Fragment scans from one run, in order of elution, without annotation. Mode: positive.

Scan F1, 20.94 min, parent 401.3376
67.057 2
72.083 11
81.071 4
95.088 2
133.099 3
149.132 2
231.170 3
231.210 5
249.220 3
267.230 3
320.299 3
330.275 5
348.290 38
365.314 30
366.296 36
383.326 46
384.308 16
401.337 100

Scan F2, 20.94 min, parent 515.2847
70.067 30
120.079 22
194.123 12
239.138 10
291.170 100
348.291 18
365.322 54
371.212 59
443.320 9
469.118 14
497.173 14

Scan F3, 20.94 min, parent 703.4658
335.191 11
353.196 5
371.210 89
703.466 100

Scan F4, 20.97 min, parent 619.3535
163.072 10
297.241 26
349.939 21
351.160 99
355.251 85
369.156 22
377.231 22
387.173 100
393.193 7
421.103 31
573.183 36

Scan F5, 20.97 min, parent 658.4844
86.096 10
132.108 11
135.112 12
257.181 24
279.230 44
297.242 100
308.230 33
325.228 18
326.220 12
326.241 92
333.263 27
355.243 28
365.271 13
372.224 10
613.333 16
614.305 16
640.319 42
640.401 21

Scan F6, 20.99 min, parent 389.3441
73.052 10
131.050 12
170.998 12
187.077 24
233.127 15
248.989 19
251.139 17
251.965 14
266.999 47
267.999 89
285.152 45
286.013 11
308.262 14
342.204 16
356.047 12
356.070 100
371.238 24
372.102 12

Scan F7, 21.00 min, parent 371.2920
73.048 38
129.057 5
133.015 8
149.046 4
178.962 6
205.010 5
206.991 8
222.935 11
248.989 20
250.966 64
265.020 18
266.999 100
268.977 7
281.051 18
285.008 6
339.039 4
355.070 37

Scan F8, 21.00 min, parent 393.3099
149.023 3
149.106 21
150.115 5
163.122 3
175.110 3
177.141 3
277.193 6
375.228 3
375.264 5
375.298 63
393.311 100

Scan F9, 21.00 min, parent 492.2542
438.286 15
492.258 100

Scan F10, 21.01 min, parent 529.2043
349.170 8
367.188 2
379.324 15
435.226 7
469.181 10
529.203 100

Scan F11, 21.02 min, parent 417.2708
67.059 4
70.068 4
174.989 6
191.072 5
353.210 13
371.204 18
371.220 18
381.316 7
399.308 5
399.324 8
417.273 100

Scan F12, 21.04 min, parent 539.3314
151.080 8
273.177 9
283.042 6
284.049 17
328.943 6
342.234 6
358.231 8
437.269 7
455.277 37
455.305 33
485.291 29
485.323 11
503.281 7
503.306 13
503.333 6
521.276 7
521.327 47
539.328 100

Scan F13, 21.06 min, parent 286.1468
79.056 5
81.071 9
124.076 18
136.076 25
150.090 6
184.080 13
192.136 100
238.136 12
238.151 5
240.140 53
244.130 5

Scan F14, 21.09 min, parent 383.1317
129.074 6
142.078 7
167.073 7
173.126 7
189.106 8
196.106 8
200.073 8
215.091 25
216.098 61
217.103 32
244.095 61
244.107 17
245.099 100
245.118 15
269.094 12
279.067 9
383.132 67

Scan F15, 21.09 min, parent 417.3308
67.054 4
69.069 6
70.068 17
81.067 6
184.134 6
295.228 7
316.263 31
334.273 42
352.284 4
363.304 27
370.298 6
381.314 42
382.307 4
399.319 100

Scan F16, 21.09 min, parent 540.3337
67.057 6
81.067 5
86.062 7
135.079 7
151.080 21
165.101 6
166.085 15
178.087 8
179.090 8
274.188 5
283.050 10
456.295 100
504.303 7
504.322 14
504.352 10
522.279 10
522.320 38
540.333 97

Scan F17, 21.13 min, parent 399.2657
77.043 1
121.098 6
141.088 3
155.109 6
267.092 2
363.283 7
364.273 2
399.267 100

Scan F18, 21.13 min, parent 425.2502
335.215 15
365.256 15
425.249 100

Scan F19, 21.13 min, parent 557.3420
83.090 2
166.092 2
180.103 3
214.109 2
330.248 4
346.241 7
437.268 6
455.294 27
473.292 29
473.317 24
485.301 5
503.302 16
521.314 13
539.212 7
539.309 9
539.329 26
539.370 3
557.346 100

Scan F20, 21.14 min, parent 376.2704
72.085 100
73.090 34
89.106 19
123.114 65
156.896 49

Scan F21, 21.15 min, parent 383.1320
171.091 6
216.099 8
217.102 10
244.094 39
245.098 100
269.098 5
355.131 8
383.130 48

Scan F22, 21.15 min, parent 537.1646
147.064 12
148.060 6
248.986 4
279.241 17
281.049 100
282.048 79
322.867 5
326.947 5
326.972 37
342.017 24
416.031 62
504.097 97

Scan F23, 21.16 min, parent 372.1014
73.049 40
74.051 15
133.012 6
148.065 8
205.024 7
208.041 6
248.995 8
249.989 21
250.967 23
251.968 33
251.989 7
265.019 8
266.025 12
266.998 38
268.002 100
281.056 13
282.050 20
356.072 37

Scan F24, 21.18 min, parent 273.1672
70.067 4
79.054 13
138.958 17
273.171 100

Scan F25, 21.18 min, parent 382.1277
188.106 6
214.087 5
215.094 8
216.101 16
244.097 100
268.092 5
354.129 6
382.126 43

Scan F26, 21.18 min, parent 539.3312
67.057 5
148.078 8
160.073 4
166.086 11
176.088 7
196.092 10
214.105 5
359.261 9
437.286 5
455.288 100
467.283 5
485.284 4
485.315 19
503.295 7
503.318 19
521.304 18
521.333 27
539.338 64

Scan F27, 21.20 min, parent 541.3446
67.058 5
185.104 15
285.073 14
344.262 71
439.289 35
439.312 12
445.314 12
457.304 100
469.306 18
505.297 19
505.329 53
523.306 13
523.325 91
523.346 63

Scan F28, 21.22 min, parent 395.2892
72.080 6
149.112 2
263.162 6
360.244 14
377.273 30
377.292 11
395.286 100

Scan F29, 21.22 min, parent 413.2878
167.032 10
184.096 8
195.120 8
211.073 8
301.144 49
330.254 7
349.164 11
353.238 7
367.161 7
367.181 100
372.223 7
377.217 13
395.271 17
395.296 27

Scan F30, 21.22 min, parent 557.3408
163.079 4
174.085 4
178.088 12
189.086 4
455.282 11
455.304 9
473.300 64
485.268 3
485.299 21
503.315 16
521.317 14
539.301 20
539.330 43
557.344 100

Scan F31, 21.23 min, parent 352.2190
67.062 2
81.073 8
84.081 3
109.103 5
113.090 9
121.100 2
209.085 11
223.111 5
237.092 6
241.105 6
278.241 3
278.252 5
282.161 5
297.246 3
334.121 5
335.172 23
335.190 43
352.215 100

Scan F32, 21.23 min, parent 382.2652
91.058 8
98.952 4
121.025 9
134.060 6
155.084 7
186.089 4
188.074 6
188.107 4
215.100 16
216.098 19
226.082 6
228.046 5
244.095 100
354.145 4

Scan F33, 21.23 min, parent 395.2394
113.098 3
155.032 4
256.183 1
377.273 11
395.243 100

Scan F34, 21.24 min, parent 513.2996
449.151 7
513.305 100

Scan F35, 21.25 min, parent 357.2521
87.046 35
93.072 6
95.088 8
115.038 21
153.049 13
169.083 11
185.057 8
193.078 9
207.095 6
227.021 6
233.108 16
241.103 14
299.160 11
303.192 40
321.201 100
322.264 11
339.201 27
339.218 57

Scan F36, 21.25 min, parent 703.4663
335.190 10
353.198 4
371.209 100
703.469 61

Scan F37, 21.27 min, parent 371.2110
73.049 26
129.054 6
178.962 7
207.030 5
209.085 6
222.936 9
223.098 8
248.988 14
250.967 42
265.013 6
267.000 90
281.049 21
285.014 6
317.177 10
335.187 62
353.205 9
355.069 39
371.209 100

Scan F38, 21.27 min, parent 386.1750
55.936 10
115.958 10
126.946 8
126.982 8
147.963 16
168.994 8
178.040 8
189.038 10
211.040 15
224.037 20
224.050 39
227.043 18
240.077 34
267.068 95
268.074 10
284.074 20
286.086 100
350.170 25

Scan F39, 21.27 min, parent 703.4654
335.191 11
353.199 5
371.210 100
703.456 53

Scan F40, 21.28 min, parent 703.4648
335.189 13
371.212 100
703.456 73

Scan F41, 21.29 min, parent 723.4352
355.251 21
365.261 32
381.266 8
391.174 83
391.205 100
395.232 27

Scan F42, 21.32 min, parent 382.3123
69.036 11
244.107 100
347.281 72
364.249 24

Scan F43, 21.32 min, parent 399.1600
72.081 6
81.074 6
167.061 27
169.063 9
175.019 37
231.156 11
245.059 22
254.086 23
266.128 12
363.286 27
364.272 13
381.314 100
382.297 10

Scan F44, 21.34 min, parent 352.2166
69.072 5
120.083 5
129.068 3
236.938 4
279.083 7
282.156 26
334.217 3
335.308 5
352.220 100

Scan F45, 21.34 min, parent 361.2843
70.067 2
135.091 1
136.102 6
137.107 7
189.135 3
193.163 2
287.210 4
343.285 14
361.284 100

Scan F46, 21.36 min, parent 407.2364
136.073 34
295.186 100

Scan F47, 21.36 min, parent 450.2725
125.088 10
137.049 100
138.087 11
171.096 30
180.094 12
415.231 38

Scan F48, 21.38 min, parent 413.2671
301.126 23
323.227 2
330.253 2
331.173 8
348.238 6
349.161 10
349.172 23
367.175 49
395.279 19
395.297 9
413.262 100

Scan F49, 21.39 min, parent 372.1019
73.049 34
74.051 9
101.058 8
133.015 5
149.047 6
222.941 8
223.941 6
249.981 6
249.998 15
250.970 28
251.970 49
266.021 16
267.001 46
267.996 100
281.055 9
282.054 24
355.060 28
356.067 68

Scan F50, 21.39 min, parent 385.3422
72.082 20
79.057 3
81.073 3
139.114 3
145.101 3
155.103 2
199.021 3
207.188 3
210.190 2
332.281 5
332.304 4
349.325 8
350.302 45
367.328 29
368.291 5
368.323 9
368.338 3
385.338 100

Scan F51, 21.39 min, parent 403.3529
72.083 18
79.055 6
98.063 5
135.118 4
138.997 4
243.201 8
269.248 9
296.082 12
339.206 34
350.300 39
367.315 10
367.341 43
368.312 100
385.073 10
385.339 89
386.322 10

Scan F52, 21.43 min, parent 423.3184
67.060 4
164.107 4
211.034 5
213.036 5
253.110 4
341.198 2
349.153 6
351.156 36
363.242 2
369.152 4
369.176 5
377.221 15
387.159 4
387.180 39
423.316 100

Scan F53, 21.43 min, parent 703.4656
335.188 10
353.203 6
371.210 100
703.463 62

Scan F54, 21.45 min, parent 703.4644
335.189 11
353.199 7
371.208 100
703.463 41

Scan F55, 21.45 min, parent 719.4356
286.085 5
333.149 6
351.160 25
369.173 20
386.177 4
387.184 100
719.440 36

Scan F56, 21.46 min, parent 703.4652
335.189 10
353.200 7
371.210 100
703.467 38

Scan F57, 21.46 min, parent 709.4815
339.209 12
355.247 5
357.222 11
377.226 100
689.474 19

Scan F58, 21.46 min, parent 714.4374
222.032 4
224.049 4
282.105 3
347.149 4
362.161 5
371.218 4
377.221 4
380.145 8
380.161 29
380.177 5
381.197 10
382.163 11
382.184 15
382.295 8
383.196 6
696.397 14
696.442 7
714.436 100

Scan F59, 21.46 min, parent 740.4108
265.047 6
308.070 20
355.245 79
408.160 7
568.286 4
740.413 100

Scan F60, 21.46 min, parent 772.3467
355.244 23
377.228 18
387.168 6
387.182 6
424.091 6
440.166 7
440.238 7
456.078 8
514.131 14
552.147 9
572.151 8
613.218 10
614.205 13
654.224 20
654.279 6
672.256 50
709.472 9
772.345 100

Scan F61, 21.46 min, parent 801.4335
371.211 75
469.167 10
469.192 10
703.411 6
703.466 100
763.393 6

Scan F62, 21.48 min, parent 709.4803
339.208 15
355.245 6
357.221 16
377.227 100
689.477 21
709.481 6

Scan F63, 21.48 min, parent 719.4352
286.087 5
333.151 5
351.162 25
369.174 17
386.178 4
387.183 100
719.440 32

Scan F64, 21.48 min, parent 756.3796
371.203 18
424.128 11
480.150 8
496.157 5
497.156 4
556.182 7
556.197 4
595.264 7
597.229 7
597.265 9
598.247 7
598.269 5
654.290 4
655.265 5
656.289 100
718.442 9
756.373 77

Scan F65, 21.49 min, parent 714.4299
224.051 3
239.030 1
251.065 2
355.235 2
356.258 2
362.154 1
364.162 3
380.163 26
381.177 3
382.179 18
382.265 2
382.295 7
676.382 1
676.411 1
678.391 4
696.370 2
696.418 4
714.435 100

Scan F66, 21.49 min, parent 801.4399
371.206 71
469.175 13
703.462 100

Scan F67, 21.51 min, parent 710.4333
339.210 11
340.217 19
355.245 6
356.239 5
357.213 6
358.227 13
360.220 5
377.227 100
378.179 4
378.230 93
690.480 29

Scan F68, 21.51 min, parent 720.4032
286.086 4
351.161 18
352.165 18
369.172 12
370.175 12
387.182 76
388.186 100

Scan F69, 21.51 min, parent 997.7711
261.221 7
279.221 18
279.234 43
297.242 59
315.251 24
315.270 4
333.264 100
665.329 37
665.503 15
665.527 24

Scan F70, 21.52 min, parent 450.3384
67.057 9
72.080 26
109.105 20
118.086 45
121.097 8
137.134 13
149.130 18
151.153 14
171.099 15
195.138 10
243.204 18
279.230 100
297.235 13
297.244 39
304.090 20
315.254 13
337.165 48
337.181 21

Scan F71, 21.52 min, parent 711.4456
325.210 5
339.212 7
340.211 8
341.203 11
355.245 41
358.223 12
361.175 8
361.191 4
361.208 4
377.226 64
378.230 88
379.189 23
379.234 73
691.464 5
691.477 4
691.494 16
693.427 5
711.453 100

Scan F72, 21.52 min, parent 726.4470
234.047 1
355.241 5
355.264 2
356.240 2
356.262 2
374.162 3
375.163 1
375.191 6
376.191 4
392.165 1
393.176 3
393.196 17
393.221 2
393.239 1
394.153 3
394.187 25
394.232 3
726.453 100

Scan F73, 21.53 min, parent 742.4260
355.244 5
355.257 3
356.254 16
357.249 4
372.210 2
389.142 6
391.149 10
392.151 6
409.132 3
409.163 28
410.132 2
410.173 27
410.212 2
410.248 2
542.211 5
642.280 6
642.328 4
742.424 100

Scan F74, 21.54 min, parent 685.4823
147.068 10
207.029 12
221.080 15
281.055 30
341.023 59
342.017 32
342.031 10
351.198 10
352.221 28
353.229 100
355.073 30
355.249 96
356.062 24
356.239 20
371.199 16
387.170 13
429.092 42
430.091 60

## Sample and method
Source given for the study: vinegar
Acquired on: Agilent 5977B,  TripleTOF5600
Sample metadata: material: commercial vinegar
Data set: Comprehensive Metabolomic Comparison of Five Cereal Vinegars Using Non-Targeted and Chemical Isotope Labeling LC-MS Analysis
